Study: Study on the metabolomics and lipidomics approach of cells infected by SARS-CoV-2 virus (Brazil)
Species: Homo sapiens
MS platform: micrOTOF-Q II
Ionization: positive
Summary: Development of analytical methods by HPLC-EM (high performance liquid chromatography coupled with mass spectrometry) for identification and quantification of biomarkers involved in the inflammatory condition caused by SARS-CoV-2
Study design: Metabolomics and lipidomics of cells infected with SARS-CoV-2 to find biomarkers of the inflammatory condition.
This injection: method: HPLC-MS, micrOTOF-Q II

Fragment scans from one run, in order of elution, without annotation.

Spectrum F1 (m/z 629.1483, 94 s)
```
279.0547; 5
315.0811; 13
337.0614; 100
338.0621; 11
```

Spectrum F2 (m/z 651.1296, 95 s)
```
269.0404; 5
287.0515; 4
291.9786; 4
301.0286; 10
315.0778; 100
316.0845; 9
337.0683; 8
359.0447; 69
360.0513; 12
651.1319; 24
```

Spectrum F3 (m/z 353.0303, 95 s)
```
98.9712; 5
263.0275; 4
270.2607; 3
271.0148; 3
292.0258; 6
295.0408; 10
310.0910; 5
316.9921; 4
329.0487; 6
353.0320; 100
```

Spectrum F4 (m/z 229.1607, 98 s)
```
95.0669; 9
96.0754; 100
97.0836; 10
98.0550; 13
100.0789; 13
107.0623; 11
114.0682; 59
118.1149; 10
126.0870; 27
142.0835; 75
```

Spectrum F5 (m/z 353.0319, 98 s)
```
131.0603; 10
131.9980; 10
263.0652; 8
275.0309; 7
280.0386; 7
293.1136; 9
298.0127; 8
329.3245; 9
335.0489; 10
353.0356; 100
```

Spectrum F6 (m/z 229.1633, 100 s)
```
92.0438; 10
94.0582; 11
96.0780; 100
114.0671; 42
115.0658; 10
124.0595; 9
126.0873; 20
132.0877; 10
142.0873; 82
143.0875; 15
```

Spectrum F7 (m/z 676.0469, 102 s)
```
293.0850; 14
315.0820; 40
331.0500; 100
333.0409; 13
337.0607; 19
367.9935; 12
383.9692; 26
384.1600; 12
674.1249; 18
676.0504; 42
```

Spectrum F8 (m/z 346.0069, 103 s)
```
95.0518; 18
97.0691; 46
98.0713; 20
112.1030; 72
125.0319; 21
128.0057; 19
128.9792; 20
258.0287; 44
302.0234; 100
303.0151; 88
```

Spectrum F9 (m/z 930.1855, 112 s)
```
293.1005; 100
294.1122; 33
304.0112; 15
315.0735; 51
331.0469; 24
346.0076; 17
639.1362; 15
640.1108; 23
666.1533; 22
750.9280; 23
```

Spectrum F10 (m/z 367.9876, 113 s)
```
115.0671; 32
133.0166; 35
154.0627; 30
262.9776; 35
264.9756; 91
282.0208; 32
314.0965; 39
324.0013; 100
343.9986; 32
349.1464; 39
```

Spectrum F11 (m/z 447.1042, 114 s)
```
96.0352; 17
97.0377; 23
126.0287; 26
140.0212; 32
268.0526; 19
270.0815; 18
271.0804; 100
287.2320; 17
313.0812; 19
394.8455; 19
```

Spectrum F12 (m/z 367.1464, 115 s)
```
129.0662; 27
145.0919; 27
264.9911; 52
280.0227; 23
314.1073; 35
323.9977; 100
331.1246; 44
332.1200; 49
350.1240; 72
367.1444; 37
```

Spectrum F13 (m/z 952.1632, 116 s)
```
70.0408; 22
315.0888; 100
316.0841; 46
317.0811; 40
331.0627; 51
528.0982; 25
535.0711; 19
660.0817; 52
661.0947; 39
717.0727; 19
```

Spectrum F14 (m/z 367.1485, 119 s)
```
97.0250; 49
98.0069; 35
132.1062; 38
170.0578; 52
258.1074; 40
324.0141; 36
332.1258; 96
335.9813; 39
349.1288; 42
350.1073; 100
```

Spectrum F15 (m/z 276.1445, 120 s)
```
95.0580; 82
99.0006; 55
103.0277; 100
109.9959; 63
115.0368; 95
127.9727; 42
274.1028; 52
```

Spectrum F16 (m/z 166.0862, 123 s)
```
91.0496; 16
92.0506; 5
93.0621; 8
102.0449; 10
103.0510; 71
104.0529; 14
107.0505; 6
118.0655; 5
120.0782; 100
121.0805; 13
```

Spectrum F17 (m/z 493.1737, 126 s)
```
103.0512; 27
105.0544; 5
107.0429; 11
120.0762; 100
121.0811; 8
151.0550; 5
166.0914; 9
316.9971; 5
331.0503; 5
345.9951; 5
```

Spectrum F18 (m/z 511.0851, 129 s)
```
97.0715; 8
99.0830; 12
112.0982; 16
121.0768; 8
302.0216; 53
303.0228; 18
346.0088; 100
347.0143; 18
364.0166; 8
394.1331; 8
```

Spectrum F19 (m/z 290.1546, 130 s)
```
101.0455; 13
102.0513; 25
114.0533; 64
116.0792; 7
118.9910; 5
132.0639; 100
160.0643; 40
247.1205; 6
288.1371; 6
290.1520; 70
```

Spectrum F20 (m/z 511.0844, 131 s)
```
101.9531; 13
112.0947; 11
120.0787; 14
293.0945; 21
294.0948; 15
300.0161; 13
302.0120; 100
346.0108; 88
347.0008; 16
349.0204; 15
```

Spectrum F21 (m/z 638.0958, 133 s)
```
114.0498; 5
132.0636; 10
293.0941; 100
294.0945; 10
```

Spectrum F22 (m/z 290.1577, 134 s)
```
86.0513; 5
101.0632; 16
102.0479; 11
111.0445; 24
114.0517; 36
129.0602; 15
132.0636; 100
134.0370; 5
160.0579; 35
290.1572; 79
```

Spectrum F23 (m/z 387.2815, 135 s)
```
97.0570; 23
109.0718; 33
110.0565; 21
114.0735; 9
290.1548; 15
324.1190; 18
351.1396; 7
385.3327; 12
385.6956; 8
387.2818; 100
```

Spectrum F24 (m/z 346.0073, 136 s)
```
97.0717; 33
99.0862; 18
111.0887; 10
112.0976; 76
113.0993; 14
131.0023; 17
131.9724; 10
258.0336; 36
302.0159; 100
303.0352; 17
```

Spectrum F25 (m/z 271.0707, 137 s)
```
94.9899; 17
96.0418; 100
108.0717; 14
112.0161; 66
121.0040; 24
123.0081; 21
140.0173; 52
141.0071; 14
149.0343; 13
167.0470; 17
```

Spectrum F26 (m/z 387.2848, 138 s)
```
97.0645; 65
105.0736; 53
110.0668; 25
111.0712; 21
120.0813; 25
271.1925; 17
290.2203; 18
340.3433; 20
370.8413; 17
387.2842; 100
```

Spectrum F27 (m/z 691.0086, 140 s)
```
112.0978; 29
113.0688; 24
293.1041; 34
346.0009; 61
347.0175; 69
497.0838; 34
603.0287; 74
645.0208; 53
647.0198; 100
648.0104; 68
```

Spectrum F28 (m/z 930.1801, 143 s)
```
293.0856; 100
294.0883; 45
295.0954; 78
315.0868; 19
484.9675; 40
638.1115; 32
639.0958; 58
640.1118; 54
642.1478; 19
819.5101; 22
```

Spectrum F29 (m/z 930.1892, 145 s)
```
160.0515; 12
293.0941; 100
330.7136; 9
410.1309; 7
562.0358; 11
622.2014; 10
639.1034; 18
640.1457; 9
784.5918; 7
818.2796; 9
```

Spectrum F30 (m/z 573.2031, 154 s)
```
114.0522; 11
132.0632; 14
293.0987; 100
294.0919; 13
```

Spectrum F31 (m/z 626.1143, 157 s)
```
107.0462; 22
112.0965; 12
130.0440; 18
281.1132; 100
282.1023; 17
286.0214; 10
293.0934; 37
324.0014; 10
347.0077; 14
599.0176; 9
```

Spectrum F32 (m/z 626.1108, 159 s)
```
107.0560; 16
130.0471; 19
281.1137; 100
293.0865; 8
331.0638; 20
336.1169; 8
337.0718; 9
347.0103; 8
350.0582; 6
481.0037; 6
```

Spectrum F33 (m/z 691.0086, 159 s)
```
99.0915; 11
130.0448; 12
265.9508; 11
344.0090; 14
346.0057; 20
409.9856; 13
603.0269; 34
645.0268; 21
647.0262; 100
648.0289; 24
```

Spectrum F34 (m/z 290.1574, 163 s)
```
102.0481; 27
104.0659; 11
114.0477; 27
129.0546; 13
131.9633; 10
132.0666; 100
133.9747; 10
134.0360; 8
160.0526; 14
288.1169; 8
```

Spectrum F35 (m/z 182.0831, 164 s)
```
95.0432; 24
97.9012; 12
97.9626; 28
107.0832; 28
108.0424; 100
109.0444; 34
113.0773; 38
113.9583; 22
141.0518; 23
```

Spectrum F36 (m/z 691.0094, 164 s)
```
112.1042; 13
285.0057; 11
345.0208; 13
346.0206; 13
349.0135; 20
361.9725; 14
603.0255; 43
647.0123; 100
647.2315; 13
648.0417; 29
```

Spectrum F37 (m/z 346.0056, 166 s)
```
97.0718; 35
99.0858; 16
108.0237; 9
111.0900; 38
112.0969; 63
145.9879; 9
258.0323; 9
259.0295; 7
302.0193; 100
346.0103; 20
```

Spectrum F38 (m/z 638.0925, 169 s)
```
114.0528; 8
132.0652; 11
160.0629; 6
293.0982; 100
294.0945; 18
346.0121; 6
347.0261; 5
```

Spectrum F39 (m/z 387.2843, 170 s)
```
97.0616; 83
109.0612; 35
112.0960; 19
147.1203; 19
271.1923; 24
271.9166; 7
285.1633; 22
289.2077; 33
379.1215; 14
387.2839; 100
```

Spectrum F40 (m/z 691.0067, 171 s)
```
112.0938; 12
114.0880; 10
302.0055; 15
333.0996; 10
345.9958; 22
585.0326; 19
603.0868; 19
604.0376; 12
647.0190; 100
648.0231; 18
```

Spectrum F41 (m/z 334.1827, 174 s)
```
104.0967; 23
108.9752; 79
109.0631; 77
110.0614; 97
288.0087; 49
303.0242; 64
308.2036; 44
319.7629; 100
```

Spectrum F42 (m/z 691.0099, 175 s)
```
112.0966; 42
132.0714; 16
287.0422; 17
315.0697; 25
346.0054; 47
347.0260; 39
348.0371; 14
603.0141; 39
604.0420; 27
647.0284; 100
```

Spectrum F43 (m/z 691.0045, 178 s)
```
113.1035; 54
293.1031; 40
306.0306; 34
346.0114; 66
603.0302; 40
604.0282; 80
620.0530; 32
645.0399; 48
647.0366; 100
648.0350; 52
```

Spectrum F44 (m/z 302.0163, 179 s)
```
102.0898; 59
103.0927; 100
113.0832; 66
121.0305; 67
197.0593; 20
226.0174; 49
285.1311; 57
```

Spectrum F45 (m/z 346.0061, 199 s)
```
97.0718; 7
111.0878; 14
112.0976; 35
115.9833; 12
130.0397; 6
258.0338; 13
259.0324; 7
301.0799; 6
302.0188; 100
303.0204; 17
```

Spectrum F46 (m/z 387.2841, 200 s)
```
97.0661; 100
101.0563; 42
107.0622; 53
109.0605; 37
143.0973; 35
253.1857; 44
271.2174; 44
289.2164; 54
346.8598; 32
353.0371; 40
```

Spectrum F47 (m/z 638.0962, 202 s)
```
114.0513; 11
132.0654; 14
293.0965; 100
294.0959; 14
```

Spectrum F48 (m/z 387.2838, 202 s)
```
97.0599; 100
100.0892; 41
105.0831; 27
107.0833; 41
109.0678; 39
123.0745; 34
147.1187; 28
271.2045; 29
344.0994; 39
385.2836; 50
```

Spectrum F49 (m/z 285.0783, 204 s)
```
104.0560; 13
105.0584; 19
113.0114; 12
117.0596; 6
118.0646; 12
130.0710; 11
139.0175; 10
258.1077; 9
285.0818; 100
```

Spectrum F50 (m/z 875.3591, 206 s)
```
160.0549; 10
161.0524; 8
293.0924; 100
293.2115; 14
294.1101; 8
301.8427; 6
369.7903; 5
422.2157; 15
423.2222; 15
551.0836; 6
```

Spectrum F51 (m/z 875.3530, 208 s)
```
122.0316; 28
132.0524; 18
293.0901; 94
299.3694; 17
422.1993; 100
423.2267; 35
424.2234; 19
587.3184; 25
639.1050; 46
682.0565; 17
```

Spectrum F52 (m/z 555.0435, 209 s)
```
97.0059; 44
124.0164; 28
277.0349; 44
293.0946; 100
324.0477; 63
325.0599; 35
344.0146; 25
347.0382; 32
396.0421; 71
506.9566; 25
```

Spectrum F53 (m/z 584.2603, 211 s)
```
114.0532; 30
126.0989; 9
132.0622; 18
161.0566; 7
176.0662; 8
293.1025; 100
294.0880; 14
362.0232; 7
474.9259; 7
541.1339; 6
```

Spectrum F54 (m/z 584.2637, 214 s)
```
102.0478; 15
114.0507; 17
132.0631; 78
133.0698; 15
160.0584; 24
293.0955; 100
294.0929; 32
344.0613; 19
346.0066; 14
524.2231; 19
```

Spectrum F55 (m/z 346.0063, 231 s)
```
97.0729; 43
98.0780; 21
99.0895; 14
102.9666; 16
111.1074; 32
112.1028; 100
127.9870; 19
258.0282; 42
302.0162; 92
303.0254; 53
```

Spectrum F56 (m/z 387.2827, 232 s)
```
97.0635; 44
98.9758; 11
101.0610; 12
105.0734; 10
109.0628; 48
119.0783; 12
221.9929; 9
264.9806; 19
339.0642; 9
387.2823; 100
```

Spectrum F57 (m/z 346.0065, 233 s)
```
97.0730; 37
111.0981; 20
112.0974; 100
116.9825; 15
189.0320; 9
258.0344; 11
259.0312; 16
302.0160; 93
303.0307; 32
304.0122; 13
```

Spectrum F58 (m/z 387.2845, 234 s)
```
105.0630; 63
108.9069; 35
109.0584; 100
184.9473; 14
225.8783; 51
289.2400; 25
293.0289; 76
305.1669; 32
342.0022; 51
356.0135; 70
```

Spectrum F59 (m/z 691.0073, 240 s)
```
189.0531; 28
347.0356; 48
413.0540; 27
497.1017; 31
573.0120; 36
583.0186; 26
603.0357; 38
645.0364; 49
647.0273; 100
648.0115; 48
```

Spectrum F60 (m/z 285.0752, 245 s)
```
59.1935; 31
117.0545; 100
```
